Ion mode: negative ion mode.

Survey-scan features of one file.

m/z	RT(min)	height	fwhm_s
520.017	3.87	2.1e1	4
537.197	3.90	2.6e1	3
134.985	3.90	1.0e1	3
958.136	3.92	1.7e1	2
911.204	3.92	9.5e0	4
259.015	3.93	3.2e1	2
578.988	3.93	2.4e1	3
533.002	3.93	2.2e1	4
247.842	3.93	1.8e1	3
855.175	3.93	1.8e1	3
478.439	3.93	1.2e1	3
662.130	3.93	1.1e1	3
944.173	3.94	3.3e1	5
491.047	3.94	1.7e1	5
102.951	3.97	1.1e1	3
486.048	3.97	2.7e1	2
627.661	3.97	1.4e1	5
872.131	3.97	1.2e1	3
453.088	3.98	1.6e1	5
183.019	3.98	1.6e1	7
1256.368	3.99	3.7e1	3
447.057	3.99	3.0e1	4
121.030	3.99	1.8e1	4
917.283	3.99	7.1e0	3
727.248	4.00	4.1e1	3
627.167	4.00	2.1e1	6
736.173	4.01	1.4e1	5
183.016	4.01	1.4e1	3
784.137	4.01	1.1e1	5
619.152	4.01	9.1e0	5
161.049	4.02	4.1e1	4
533.059	4.02	2.4e1	4
798.335	4.02	2.2e1	3
737.154	4.02	1.2e1	4
153.094	4.03	4.5e1	3
841.313	4.03	3.2e1	2
697.213	4.03	2.1e1	4
101.025	4.03	1.6e1	3
113.030	4.03	9.1e0	5
552.175	4.03	2.9e1	5
